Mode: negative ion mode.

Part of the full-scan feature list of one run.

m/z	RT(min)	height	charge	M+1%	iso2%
499.967	3.45	3.3e1	-	-	-
152.893	3.45	1.9e1	-	-	-
548.945	3.46	1.6e1	-	-	-
373.033	3.48	1.3e1	-	-	-
551.172	3.49	6.1e1	-	-	-
161.046	3.49	1.4e1	-	-	-
482.046	3.50	1.9e1	-	-	-
989.342	3.51	3.0e1	-	-	-
480.025	3.51	1.5e1	-	-	-
134.986	3.51	6.6e0	-	-	-
138.053	3.53	2.4e1	-	-	-
523.065	3.54	3.5e1	-	-	-
626.143	3.54	1.9e1	-	-	-
771.190	3.55	2.7e1	-	-	-
784.140	3.56	5.2e1	-	-	-
408.124	3.57	3.5e1	-	-	-
464.048	3.57	2.7e1	-	-	-
135.041	3.57	1.9e1	-	-	-
449.201	3.59	4.7e1	-	-	-
337.104	3.59	3.5e1	-	-	-
223.067	3.59	1.5e1	-	-	-
113.029	3.59	6.6e0	-	-	-
1377.444	3.60	1.5e1	-	-	-
103.919	3.60	7.1e0	-	-	-
444.092	3.61	2.8e1	-	-	-
493.113	3.62	4.0e1	-	-	-
901.271	3.62	2.0e1	-	-	-
341.109	3.62	1.5e1	-	-	-
137.009	3.64	5.2e1	-	-	-
315.029	3.65	4.1e1	-	-	-
1537.003	3.65	1.3e1	-	-	-
179.052	3.65	9.1e0	-	-	-
343.051	3.66	1.5e1	-	-	-
480.062	3.67	2.5e1	-	-	-
785.141	3.67	1.6e1	-	-	-
581.172	3.68	5.2e1	-	-	-
134.988	3.68	1.0e1	-	-	-
530.041	3.68	1.0e1	-	-	-
521.201	3.69	7.2e1	-	-	-
338.110	3.69	3.6e1	-	-	-
121.028	3.69	1.2e1	-	-	-
373.035	3.69	1.0e1	-	-	-
183.012	3.70	1.7e1	-	-	-
102.947	3.70	1.4e1	-	-	-
386.095	3.70	9.1e0	-	-	-
190.048	3.71	3.5e1	-	-	-
827.271	3.71	7.1e0	-	-	-
306.078	3.72	1.5e1	-	-	-
342.141	3.74	2.4e1	-	-	-
792.116	3.75	5.9e1	-	-	-
807.179	3.75	3.2e1	-	-	-
1187.250	3.75	3.1e1	-	-	-
776.176	3.75	2.8e1	-	-	-
823.161	3.75	2.1e1	-	-	-
224.064	3.75	2.1e1	-	-	-
1017.237	3.75	1.1e1	-	-	-
511.092	3.75	9.3e0	-	-	-
880.160	3.75	6.1e0	-	-	-
359.000	3.75	3.5e1	-	-	-
374.035	3.75	1.1e1	-	-	-
745.080	3.76	3.7e1	-	-	-
449.041	3.76	3.5e1	-	-	-
1153.310	3.76	2.7e1	-	-	-
560.929	3.76	1.3e1	-	-	-
583.195	3.80	2.1e1	-	-	-
1163.286	3.80	1.6e1	-	-	-
365.140	3.81	4.3e1	-	-	-
521.977	3.81	2.2e1	-	-	-
631.230	3.81	1.3e1	-	-	-
474.980	3.81	1.3e1	-	-	-
911.043	3.81	6.3e1	-	-	-
466.081	3.82	6.0e1	-	-	-
1234.346	3.82	4.7e1	-	-	-
345.909	3.82	2.2e1	-	-	-
227.024	3.82	2.0e1	-	-	-
986.225	3.82	1.1e1	-	-	-
396.163	3.83	6.7e1	-	-	-
389.122	3.83	6.2e1	-	-	-
870.133	3.83	5.9e1	-	-	-
367.108	3.83	3.6e1	-	-	-
847.121	3.83	2.9e1	-	-	-
971.043	3.83	1.0e1	-	-	-
295.081	3.84	7.2e1	-	-	-
864.091	3.84	3.7e1	-	-	-
526.045	3.84	3.5e1	-	-	-
536.995	3.84	3.0e1	-	-	-
165.052	3.84	2.4e1	-	-	-
921.180	3.84	7.1e0	-	-	-
860.112	3.85	5.1e1	-	-	-
510.975	3.85	2.0e1	-	-	-
773.194	3.85	2.0e1	-	-	-
151.039	3.85	1.0e1	-	-	-
427.100	3.86	6.6e1	-	-	-
473.083	3.86	4.7e1	-	-	-
485.027	3.86	3.0e1	-	-	-
455.098	3.86	2.7e1	-	-	-
371.106	3.86	1.5e1	-	-	-
372.039	3.87	5.1e1	-	-	-
193.049	3.87	3.3e1	-	-	-
593.141	3.88	6.5e1	-	-	-
581.176	3.88	6.1e1	-	-	-
492.101	3.88	3.6e1	-	-	-
651.212	3.88	2.4e1	-	-	-
944.230	3.88	1.3e1	-	-	-
1003.264	3.91	1.8e1	-	-	-
713.104	3.93	4.3e1	-	-	-
857.153	3.93	4.1e1	-	-	-
423.063	3.93	3.8e1	-	-	-
971.113	3.93	2.4e1	-	-	-
576.984	3.94	7.0e1	-	-	-
501.120	3.94	6.9e1	-	-	-
987.109	3.94	6.7e1	-	-	-
259.013	3.94	6.6e1	-	-	-
1000.191	3.94	6.5e1	-	-	-
476.549	3.94	5.4e1	-	-	-
1353.240	3.94	5.2e1	-	-	-
372.042	3.94	4.7e1	-	-	-
994.100	3.94	4.4e1	-	-	-
547.028	3.94	3.8e1	-	-	-
515.010	3.94	3.2e1	-	-	-
336.989	3.94	1.6e1	-	-	-
674.586	3.94	1.2e1	-	-	-
1027.240	3.95	5.3e1	-	-	-
661.119	3.95	4.8e1	-	-	-
695.117	3.95	4.0e1	-	-	-
379.099	3.95	2.2e1	-	-	-
448.048	3.95	2.1e1	-	-	-
895.176	3.95	2.0e1	-	-	-
652.120	3.96	6.4e1	-	-	-
341.106	3.96	6.3e1	-	-	-
694.107	3.96	3.0e1	-	-	-
115.918	3.96	2.0e1	-	-	-
388.026	3.96	1.4e1	-	-	-
1247.283	3.97	3.2e1	1	105	-
888.117	3.97	1.3e1	-	-	-
224.064	3.97	7.1e1	-	-	-
771.215	3.97	6.8e1	-	-	-
473.998	3.97	3.8e1	-	-	-
607.144	3.98	7.2e1	-	-	-
809.172	3.98	2.9e1	-	-	-
388.117	3.98	2.6e1	-	-	-
1161.292	3.98	2.2e1	-	-	-
1256.333	3.98	2.1e1	-	-	-
867.192	3.98	1.6e1	-	-	-
734.141	3.99	3.8e1	-	-	-
121.028	3.99	3.7e1	-	-	-
531.036	3.99	3.0e1	-	-	-
709.071	3.99	2.9e1	-	-	-
428.007	3.99	2.5e1	-	-	-
450.062	3.99	2.2e1	-	-	-
1291.373	3.99	1.1e1	-	-	-
357.134	4.00	6.8e1	-	-	-
1255.309	4.00	3.1e1	-	-	-
306.079	4.00	3.1e1	-	-	-
161.041	4.01	5.5e1	-	-	-
827.274	4.02	5.7e1	1	57	-
617.258	4.02	3.9e1	-	-	-
205.121	4.02	3.2e1	-	-	-
101.024	4.02	2.2e1	-	-	-
113.023	4.02	1.5e1	-	-	-
796.274	4.03	2.6e1	-	-	-
492.098	4.03	6.8e1	-	-	-
195.066	4.03	6.1e1	-	-	-
552.179	4.03	5.7e1	-	-	-
372.044	4.03	5.1e1	-	-	-
993.349	4.03	1.6e1	-	-	-
989.320	4.04	1.0e1	-	-	-
449.033	4.05	1.3e1	-	-	-
811.300	4.06	5.0e1	-	-	-
468.999	4.06	3.1e1	-	-	-
381.078	4.07	2.3e1	-	-	-
725.192	4.07	1.3e1	-	-	-
134.986	4.07	9.1e0	-	-	-
507.155	4.08	2.5e1	-	-	-
519.177	4.08	2.3e1	-	-	-
179.053	4.08	2.0e1	-	-	-
593.142	4.08	1.8e1	-	-	-
102.950	4.08	1.6e1	-	-	-
385.114	4.08	6.3e1	-	-	-
748.233	4.08	4.1e1	-	-	-
777.244	4.08	1.3e1	-	-	-
450.056	4.10	1.6e1	-	-	-
801.177	4.10	1.3e1	-	-	-
372.037	4.11	3.7e1	-	-	-
1033.373	4.12	1.2e1	-	-	-
1034.342	4.12	9.6e0	-	-	-
533.162	4.13	7.2e1	-	-	-
683.256	4.13	9.9e0	-	-	-
721.118	4.13	9.1e0	-	-	-
667.177	4.14	7.0e1	-	-	-
205.045	4.14	1.1e1	-	-	-
465.102	4.14	8.1e0	-	-	-
567.130	4.15	5.9e1	2	52	-
959.366	4.15	5.1e1	-	-	-
1344.365	4.15	4.3e1	-	-	-
975.359	4.15	2.6e1	-	-	-
657.660	4.15	2.5e1	-	-	-
825.235	4.16	6.3e1	-	-	-
102.946	4.16	1.5e1	-	-	-
1359.349	4.17	4.7e1	-	-	-
